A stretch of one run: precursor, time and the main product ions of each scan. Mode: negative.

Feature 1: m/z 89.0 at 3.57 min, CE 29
88.7, 1.00
87.8, 0.16

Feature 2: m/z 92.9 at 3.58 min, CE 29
92.8, 1.00
91.8, 0.15

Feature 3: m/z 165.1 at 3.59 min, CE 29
146.9, 1.00
136.8, 0.90
148.9, 0.62
165.0, 0.46
132.9, 0.40
92.7, 0.29
73.8, 0.27
120.9, 0.25
74.8, 0.24
100.9, 0.20
135.8, 0.20
101.9, 0.18
103.0, 0.16
133.9, 0.15
132.0, 0.13
148.1, 0.13
75.8, 0.13
118.8, 0.12
117.8, 0.11
86.9, 0.10
59.9, 0.10
149.9, 0.09
90.6, 0.08
99.9, 0.08
119.8, 0.07
134.9, 0.07
60.9, 0.06
137.9, 0.06
121.9, 0.05
150.8, 0.04

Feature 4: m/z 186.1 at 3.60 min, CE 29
166.9, 1.00
147.9, 0.50
168.0, 0.49
123.8, 0.45
124.8, 0.40
146.9, 0.39
166.0, 0.36
140.9, 0.28
91.9, 0.23
116.8, 0.21
92.9, 0.19
146.0, 0.18
90.9, 0.16
121.8, 0.15
155.0, 0.13
122.9, 0.11
149.0, 0.10
169.0, 0.09
110.7, 0.09
136.0, 0.08
134.1, 0.08
115.9, 0.08
141.9, 0.07
90.0, 0.07
185.9, 0.07
104.8, 0.07
135.0, 0.06
139.8, 0.06
88.9, 0.06
154.2, 0.05
72.6, 0.05
108.9, 0.04
103.9, 0.04

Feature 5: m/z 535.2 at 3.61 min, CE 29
491.1, 1.00
503.3, 0.33
492.2, 0.26
311.2, 0.15
504.3, 0.05

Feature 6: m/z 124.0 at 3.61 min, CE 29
61.7, 1.00
79.6, 0.80
123.8, 0.64
59.9, 0.06
104.8, 0.05

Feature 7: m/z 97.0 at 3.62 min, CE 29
96.8, 1.00
52.7, 0.03

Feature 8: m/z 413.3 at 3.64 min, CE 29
353.1, 1.00

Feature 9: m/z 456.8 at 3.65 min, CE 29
397.2, 1.00
439.7, 0.77
342.1, 0.56
412.2, 0.36
323.2, 0.33
414.4, 0.32
406.3, 0.24
396.4, 0.23
295.3, 0.21
341.2, 0.21
369.2, 0.19
438.2, 0.18
390.2, 0.17
408.1, 0.16
227.3, 0.14
415.3, 0.14
267.1, 0.12
343.4, 0.12
393.2, 0.12
340.1, 0.11
413.1, 0.11
183.1, 0.10
297.5, 0.10
370.8, 0.10
245.2, 0.09
381.2, 0.09
190.8, 0.08
328.3, 0.08
240.7, 0.08
430.1, 0.08
221.0, 0.07
276.8, 0.07
225.0, 0.07
424.1, 0.07
269.3, 0.06
148.8, 0.06

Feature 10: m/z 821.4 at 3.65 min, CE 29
698.3, 1.00
789.4, 0.58
517.3, 0.18
790.4, 0.18
803.4, 0.08
686.4, 0.05

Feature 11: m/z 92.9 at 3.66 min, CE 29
92.8, 1.00
73.9, 0.01

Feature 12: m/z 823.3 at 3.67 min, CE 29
698.4, 1.00
699.4, 0.42
789.4, 0.07
700.4, 0.06
803.4, 0.06

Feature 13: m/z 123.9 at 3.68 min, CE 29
61.8, 1.00
123.8, 0.62
79.8, 0.49
79.1, 0.19
105.0, 0.14
59.7, 0.07
90.7, 0.05

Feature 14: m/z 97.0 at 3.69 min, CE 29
96.7, 1.00
52.8, 0.02

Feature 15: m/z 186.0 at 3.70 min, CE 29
167.0, 1.00
168.0, 0.51
123.9, 0.37
165.9, 0.37
146.9, 0.33
124.9, 0.30
91.8, 0.30
148.0, 0.28
140.9, 0.25
92.8, 0.17
123.0, 0.15
90.8, 0.15
149.1, 0.15
146.0, 0.14
186.1, 0.10
115.9, 0.10
89.8, 0.10
122.0, 0.10
155.0, 0.09
88.8, 0.08
135.8, 0.08
103.9, 0.08
116.8, 0.08
134.9, 0.07
110.4, 0.07
121.0, 0.07
142.0, 0.06
111.6, 0.05
154.0, 0.05
133.8, 0.05
139.9, 0.04
155.9, 0.04

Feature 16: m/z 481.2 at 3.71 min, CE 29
449.2, 1.00
450.3, 0.16
173.0, 0.09
307.1, 0.05

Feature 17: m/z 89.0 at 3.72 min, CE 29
88.7, 1.00
87.9, 0.27

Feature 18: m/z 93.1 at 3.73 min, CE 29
92.8, 1.00
74.0, 0.01

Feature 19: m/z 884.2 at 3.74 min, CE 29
852.3, 1.00
501.3, 0.42
853.4, 0.40
672.3, 0.20
684.4, 0.10
502.3, 0.08
851.6, 0.08
784.3, 0.06
673.4, 0.05

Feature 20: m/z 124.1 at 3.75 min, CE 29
61.8, 1.00
79.8, 0.67
123.8, 0.61
79.0, 0.20
105.0, 0.10
59.8, 0.06
96.8, 0.05

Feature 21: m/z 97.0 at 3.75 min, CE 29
52.8, 1.00

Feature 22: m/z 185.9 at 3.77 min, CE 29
166.9, 1.00
147.0, 0.47
167.9, 0.40
148.0, 0.39
165.9, 0.32
140.9, 0.29
123.9, 0.22
91.8, 0.19
124.8, 0.18
90.9, 0.17
145.9, 0.17
115.9, 0.16
121.7, 0.15
122.7, 0.15
92.8, 0.12
135.9, 0.12
165.1, 0.12
134.9, 0.12
116.9, 0.10
155.0, 0.09
154.2, 0.08
148.9, 0.08
141.9, 0.07
88.7, 0.07
111.0, 0.07
120.9, 0.05
186.0, 0.05
72.6, 0.04
139.8, 0.04

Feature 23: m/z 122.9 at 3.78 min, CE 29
122.8, 1.00
59.8, 0.08
103.8, 0.04
104.7, 0.04
58.7, 0.03
77.7, 0.03
93.9, 0.02
108.8, 0.01
95.0, 0.01
102.9, 0.01

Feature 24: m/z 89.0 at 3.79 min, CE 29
88.7, 1.00
75.0, 0.01
58.9, 0.01

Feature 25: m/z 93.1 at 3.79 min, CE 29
92.8, 1.00
91.7, 0.08

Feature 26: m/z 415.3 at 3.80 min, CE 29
160.8, 1.00
179.0, 0.13
142.8, 0.08
235.1, 0.06
158.9, 0.06
313.1, 0.05
253.0, 0.04

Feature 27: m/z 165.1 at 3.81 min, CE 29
146.8, 1.00
137.0, 0.82
148.9, 0.51
132.9, 0.39
165.0, 0.37
120.9, 0.33
135.8, 0.25
92.7, 0.25
74.8, 0.22
134.0, 0.20
73.8, 0.19
101.0, 0.17
101.9, 0.13
147.9, 0.13
149.9, 0.11
86.8, 0.09
75.9, 0.08
100.1, 0.08
131.9, 0.07
102.9, 0.07
119.9, 0.07
90.6, 0.05
71.9, 0.05
150.8, 0.05
59.1, 0.05
121.8, 0.04
103.8, 0.04
119.1, 0.04
104.8, 0.04
72.8, 0.04

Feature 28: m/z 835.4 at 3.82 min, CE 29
803.3, 1.00
771.5, 0.19
804.4, 0.13

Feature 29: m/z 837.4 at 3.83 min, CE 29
803.5, 1.00
804.3, 0.40
771.6, 0.13
805.4, 0.10
772.5, 0.07

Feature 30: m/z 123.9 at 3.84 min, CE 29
61.7, 1.00
123.8, 0.84
79.7, 0.62
79.0, 0.15
104.9, 0.10
59.9, 0.07

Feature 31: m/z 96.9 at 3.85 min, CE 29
96.6, 1.00
52.7, 0.03

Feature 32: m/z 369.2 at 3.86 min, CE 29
179.0, 1.00
160.8, 0.12
142.8, 0.11
118.9, 0.07
112.9, 0.07
130.9, 0.04

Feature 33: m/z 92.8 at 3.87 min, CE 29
92.8, 1.00
60.9, 0.01

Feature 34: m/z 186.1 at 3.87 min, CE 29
166.8, 1.00
168.0, 0.50
124.0, 0.47
166.0, 0.46
148.0, 0.42
146.8, 0.38
124.9, 0.28
91.8, 0.24
141.0, 0.24
92.9, 0.22
90.7, 0.21
115.9, 0.20
122.9, 0.16
121.9, 0.14
148.9, 0.12
89.8, 0.11
88.7, 0.11
145.9, 0.10
116.8, 0.09
140.2, 0.09
141.9, 0.09
154.9, 0.08
135.8, 0.08
168.9, 0.07
154.1, 0.07
111.7, 0.07
115.0, 0.06
135.0, 0.06
186.2, 0.06
103.9, 0.05
110.6, 0.05
156.0, 0.05
133.8, 0.05
143.0, 0.05

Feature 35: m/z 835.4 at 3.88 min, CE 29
803.4, 1.00
804.4, 0.34
771.3, 0.33
772.4, 0.14
712.3, 0.05
727.5, 0.05

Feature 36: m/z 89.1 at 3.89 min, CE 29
88.8, 1.00
70.9, 0.01

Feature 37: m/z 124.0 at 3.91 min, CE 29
61.7, 1.00
123.8, 0.56
79.8, 0.55
79.1, 0.20
105.0, 0.09
59.8, 0.06
90.7, 0.05

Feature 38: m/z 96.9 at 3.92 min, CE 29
96.8, 1.00
52.7, 0.03

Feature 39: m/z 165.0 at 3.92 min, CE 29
146.7, 1.00
148.9, 0.89
137.0, 0.68
133.0, 0.43
164.9, 0.35
120.9, 0.35
136.1, 0.31
147.9, 0.22
92.9, 0.21
100.8, 0.20
74.8, 0.18
149.9, 0.16
101.8, 0.14
73.7, 0.13
131.9, 0.11
133.8, 0.10
99.8, 0.10
60.8, 0.09
151.0, 0.08
118.0, 0.08
102.8, 0.07
138.1, 0.07
59.8, 0.07
86.7, 0.07
120.0, 0.07
121.8, 0.06
90.8, 0.06
92.1, 0.05
118.9, 0.05
83.7, 0.05
135.0, 0.05
84.7, 0.05
75.8, 0.04

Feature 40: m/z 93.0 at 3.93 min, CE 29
92.8, 1.00
60.9, 0.01
73.9, 0.01

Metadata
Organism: Nicotiana tabacum
Preparation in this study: Lyophilized leaf (6 mg) extracted in methanol with recovery standards on a MicroLab STAR system; split for LC and GC. LC-MS on Thermo LTQ in positive and negative ion modes.
Sample: method: LC-MS negative ion mode, Thermo LTQ; material: leaf; strain: White Burley
Title: M-CMV infected Nicotiana tabacum
